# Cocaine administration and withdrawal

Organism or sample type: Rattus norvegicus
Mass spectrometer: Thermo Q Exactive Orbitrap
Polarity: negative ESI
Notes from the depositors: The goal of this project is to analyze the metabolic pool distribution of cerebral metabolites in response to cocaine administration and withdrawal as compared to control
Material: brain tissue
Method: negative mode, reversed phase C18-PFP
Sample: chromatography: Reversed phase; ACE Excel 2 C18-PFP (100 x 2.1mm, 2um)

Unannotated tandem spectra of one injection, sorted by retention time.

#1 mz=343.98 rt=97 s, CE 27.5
151.03; 2 | 190.11; 32 | 233.27; 1 | 233.96; 8 | 245.01; 2 | 258.00; 2 | 282.05; 20 | 284.99; 4 | 299.01; 2 | 300.06; 100 | 302.19; 12 | 303.12; 1 | 326.04; 7

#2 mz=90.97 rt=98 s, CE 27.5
58.90; 6 | 70.97; 9 | 88.92; 6 | 90.94; 100

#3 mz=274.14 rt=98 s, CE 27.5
173.11; 12 | 230.05; 100 | 256.12; 2

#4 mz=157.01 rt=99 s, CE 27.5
115.00; 100 | 157.04; 35

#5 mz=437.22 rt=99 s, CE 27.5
127.96; 6 | 214.06; 1 | 241.08; 2 | 257.13; 1 | 290.09; 12 | 290.83; 2 | 308.10; 33 | 309.08; 5 | 362.19; 36 | 363.18; 4 | 392.48; 3 | 394.12; 2 | 419.15; 100 | 420.13; 21

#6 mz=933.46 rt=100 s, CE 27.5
743.33; 6 | 744.36; 3 | 761.35; 3 | 841.34; 2 | 842.30; 1 | 897.30; 5 | 898.33; 4 | 915.31; 100 | 916.36; 39

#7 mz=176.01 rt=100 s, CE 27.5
132.16; 1 | 147.27; 1 | 148.03; 6 | 149.07; 1 | 157.03; 1 | 175.95; 100

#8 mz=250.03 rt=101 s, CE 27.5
78.88; 76 | 126.10; 7 | 136.97; 8 | 148.87; 13 | 169.05; 8 | 170.07; 15 | 176.97; 33 | 180.06; 100 | 205.04; 9 | 206.12; 13 | 227.57; 19 | 228.17; 12 | 230.68; 10 | 231.98; 16

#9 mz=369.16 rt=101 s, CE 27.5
168.99; 14 | 181.03; 16 | 199.04; 60 | 201.99; 62 | 211.08; 10 | 243.06; 63 | 249.03; 15 | 261.08; 49 | 271.11; 21 | 279.10; 20 | 289.02; 5 | 296.18; 11 | 309.02; 5 | 352.03; 100

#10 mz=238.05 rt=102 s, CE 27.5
194.22; 100

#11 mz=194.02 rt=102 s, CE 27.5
122.93; 100 | 123.93; 6 | 134.92; 22 | 136.05; 2 | 141.97; 5 | 151.01; 4 | 151.97; 1 | 194.04; 60

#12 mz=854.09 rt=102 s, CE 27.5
254.06; 2 | 272.01; 12 | 372.08; 21 | 483.04; 1 | 501.09; 67 | 502.24; 3 | 563.18; 1 | 581.14; 15 | 725.19; 100 | 726.24; 7 | 835.26; 2 | 836.29; 14

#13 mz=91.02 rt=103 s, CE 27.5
59.08; 5 | 70.94; 10 | 88.92; 6 | 90.96; 100

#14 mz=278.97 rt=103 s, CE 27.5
116.05; 1 | 191.05; 2 | 233.04; 4 | 235.03; 100 | 236.10; 10

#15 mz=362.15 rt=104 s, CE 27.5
126.96; 3 | 163.05; 2 | 179.96; 12 | 181.03; 1 | 190.01; 13 | 191.12; 1 | 216.05; 2 | 233.98; 100 | 235.04; 11 | 238.11; 11 | 256.07; 3 | 273.08; 2 | 343.01; 1 | 344.01; 3

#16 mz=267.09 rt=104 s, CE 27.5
194.10; 6 | 205.96; 64 | 206.99; 3 | 222.13; 2 | 223.07; 14 | 249.96; 100 | 251.00; 6

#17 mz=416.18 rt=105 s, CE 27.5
125.00; 100 | 126.08; 3 | 157.96; 4 | 175.98; 6 | 218.09; 6 | 223.10; 4 | 229.97; 31 | 231.07; 3 | 290.01; 29 | 291.09; 4 | 373.07; 28 | 374.13; 26 | 375.22; 3 | 399.17; 9

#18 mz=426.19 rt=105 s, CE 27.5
129.02; 3 | 134.94; 100 | 136.02; 6 | 158.03; 18 | 176.07; 7 | 218.02; 9 | 230.05; 26 | 231.13; 2 | 282.90; 4 | 290.04; 55 | 291.18; 6 | 347.16; 2 | 384.05; 15 | 384.95; 3

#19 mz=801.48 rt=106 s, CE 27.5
360.34; 35 | 368.61; 47 | 426.35; 44 | 444.00; 47 | 447.98; 100 | 531.96; 50 | 581.02; 68 | 582.23; 46 | 649.69; 54 | 701.94; 37 | 741.08; 36 | 757.37; 38 | 779.10; 44 | 783.30; 79

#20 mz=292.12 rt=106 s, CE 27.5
100.96; 4 | 130.05; 13 | 160.90; 6 | 172.11; 5 | 202.04; 100 | 214.07; 3 | 232.04; 9 | 244.05; 45 | 274.06; 7

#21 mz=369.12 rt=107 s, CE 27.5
169.06; 6 | 180.94; 11 | 199.12; 33 | 201.97; 28 | 211.02; 7 | 243.08; 29 | 249.06; 12 | 261.12; 22 | 271.03; 8 | 279.03; 11 | 296.12; 6 | 309.11; 3 | 341.07; 5 | 352.10; 100

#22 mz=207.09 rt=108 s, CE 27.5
108.94; 2 | 147.97; 1 | 162.03; 1 | 189.99; 100

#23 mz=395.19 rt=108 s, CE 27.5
135.01; 5 | 178.93; 1 | 233.09; 2 | 241.06; 1 | 315.14; 100 | 316.08; 15

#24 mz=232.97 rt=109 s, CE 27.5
79.97; 1 | 80.91; 4 | 96.99; 3 | 123.01; 1 | 152.97; 100 | 153.94; 6

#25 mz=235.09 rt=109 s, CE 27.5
80.03; 1 | 80.97; 3 | 81.90; 2 | 82.88; 3 | 96.89; 3 | 98.93; 2 | 122.98; 1 | 152.94; 68 | 153.90; 100 | 155.00; 11 | 220.13; 1

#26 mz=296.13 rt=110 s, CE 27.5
133.04; 8 | 149.98; 100 | 150.95; 7 | 163.52; 2 | 164.13; 3 | 190.95; 4 | 205.95; 13 | 207.03; 2 | 216.01; 2 | 254.99; 1 | 264.11; 7 | 278.08; 4

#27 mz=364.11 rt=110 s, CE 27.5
146.08; 2 | 147.03; 2 | 217.04; 3 | 277.11; 100 | 278.23; 10 | 319.08; 4

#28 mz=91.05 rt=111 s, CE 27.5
59.04; 6 | 70.92; 8 | 89.06; 3 | 90.92; 100

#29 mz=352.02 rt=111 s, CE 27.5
308.12; 100 | 333.98; 2

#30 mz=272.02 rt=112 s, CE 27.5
191.97; 100 | 193.04; 8

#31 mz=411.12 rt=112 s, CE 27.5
127.91; 100 | 133.93; 69 | 135.05; 1 | 281.38; 3 | 282.06; 17 | 367.14; 2 | 392.32; 1 | 393.18; 1

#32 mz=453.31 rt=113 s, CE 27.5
187.15; 3 | 195.01; 1 | 213.11; 3 | 221.15; 7 | 231.06; 100 | 232.09; 4 | 337.16; 7 | 343.21; 4 | 434.04; 1 | 435.05; 6

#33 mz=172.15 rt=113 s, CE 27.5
72.93; 2 | 153.99; 100 | 171.97; 17

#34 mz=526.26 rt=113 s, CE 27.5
308.11; 10 | 309.13; 3 | 352.13; 1 | 353.16; 3 | 354.17; 3 | 379.19; 7 | 380.33; 1 | 439.20; 100 | 440.24; 17 | 482.28; 1 | 508.35; 2

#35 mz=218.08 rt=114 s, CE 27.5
174.02; 100 | 175.03; 5

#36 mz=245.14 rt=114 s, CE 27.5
73.98; 3 | 87.02; 2 | 129.05; 7 | 130.95; 2 | 169.98; 5 | 173.00; 100 | 173.95; 3 | 199.88; 1 | 226.18; 2 | 227.07; 21 | 228.11; 2

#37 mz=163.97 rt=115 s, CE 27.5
72.01; 1 | 146.96; 100 | 164.02; 32

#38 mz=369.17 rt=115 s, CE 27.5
164.11; 5 | 189.99; 11 | 202.00; 5 | 258.96; 79 | 259.97; 9 | 261.06; 20 | 278.97; 18 | 288.03; 5 | 321.16; 7 | 333.05; 45 | 350.43; 11 | 351.05; 100 | 352.02; 9 | 369.02; 14

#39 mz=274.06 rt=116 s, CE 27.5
192.04; 6 | 194.16; 100 | 195.14; 5

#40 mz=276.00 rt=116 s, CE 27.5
80.99; 1 | 192.04; 5 | 193.08; 12 | 194.12; 56 | 195.01; 100 | 196.10; 10

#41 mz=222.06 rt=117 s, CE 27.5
178.05; 100

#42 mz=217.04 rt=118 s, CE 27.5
79.92; 6 | 80.96; 13 | 96.89; 4 | 136.92; 100 | 138.04; 9 | 217.07; 9

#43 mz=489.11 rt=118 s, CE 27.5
164.15; 1 | 178.06; 53 | 222.03; 100 | 236.03; 1 | 445.04; 1

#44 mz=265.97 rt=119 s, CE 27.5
134.06; 100 | 153.98; 1 | 205.12; 3 | 222.03; 5 | 223.29; 1

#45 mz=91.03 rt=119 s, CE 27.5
58.92; 7 | 70.93; 9 | 89.01; 4 | 90.92; 100

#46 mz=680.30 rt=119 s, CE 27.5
194.00; 7 | 221.07; 17 | 280.93; 4 | 323.22; 3 | 340.92; 5 | 383.18; 26 | 384.12; 5 | 407.08; 16 | 408.16; 4 | 425.11; 3 | 485.05; 100 | 486.18; 12 | 635.13; 3 | 672.25; 7

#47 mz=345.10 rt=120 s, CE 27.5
263.13; 19 | 265.03; 100 | 266.15; 13

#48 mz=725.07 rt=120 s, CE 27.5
553.02; 3 | 554.15; 4 | 612.67; 4 | 668.35; 7 | 672.65; 25 | 673.52; 5 | 681.55; 16 | 702.01; 4 | 706.33; 5 | 707.15; 25 | 707.99; 13 | 710.03; 12 | 715.83; 100 | 716.46; 44

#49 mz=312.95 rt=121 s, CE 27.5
95.90; 1 | 231.04; 2 | 233.09; 100 | 234.14; 13 | 268.01; 11 | 269.06; 2

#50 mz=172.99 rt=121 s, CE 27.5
80.00; 2 | 93.04; 6 | 93.96; 1 | 111.09; 1 | 129.09; 1 | 131.07; 3 | 141.22; 1 | 145.97; 66 | 147.09; 7 | 154.05; 13 | 154.99; 6 | 155.96; 1 | 172.90; 100

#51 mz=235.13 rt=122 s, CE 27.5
73.94; 9 | 121.05; 1 | 159.95; 100 | 160.94; 7 | 191.01; 61 | 191.98; 4 | 217.01; 1 | 220.16; 2

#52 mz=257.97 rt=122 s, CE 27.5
79.82; 1 | 80.86; 7 | 178.05; 100 | 179.04; 8

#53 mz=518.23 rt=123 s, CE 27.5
194.00; 100 | 195.03; 2

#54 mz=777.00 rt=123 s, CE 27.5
257.91; 100 | 518.20; 4 | 540.22; 1

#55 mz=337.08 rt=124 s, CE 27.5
247.18; 4 | 249.07; 78 | 250.04; 10 | 291.00; 66 | 291.96; 10 | 293.07; 100 | 294.03; 17 | 306.31; 1 | 308.08; 5 | 308.97; 1 | 318.91; 42 | 319.91; 8

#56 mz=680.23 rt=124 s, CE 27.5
194.11; 16 | 221.12; 11 | 280.94; 3 | 323.33; 5 | 338.12; 12 | 341.05; 5 | 383.10; 16 | 407.23; 31 | 408.22; 6 | 409.13; 3 | 425.32; 2 | 485.21; 100 | 486.23; 13 | 661.24; 3

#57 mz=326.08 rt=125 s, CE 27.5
101.02; 1 | 160.98; 3 | 164.01; 15 | 205.95; 2 | 235.51; 6 | 236.13; 100 | 248.10; 2 | 265.97; 5 | 278.09; 51 | 307.93; 6

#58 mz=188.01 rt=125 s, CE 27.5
144.07; 100

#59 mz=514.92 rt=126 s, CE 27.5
144.04; 3 | 164.08; 6 | 187.93; 100 | 236.08; 13 | 278.04; 5 | 326.15; 76

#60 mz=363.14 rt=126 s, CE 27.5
205.07; 3 | 207.05; 3 | 222.03; 9 | 237.08; 100 | 238.04; 12 | 268.10; 4 | 280.92; 5 | 283.13; 11 | 284.06; 2 | 347.96; 1
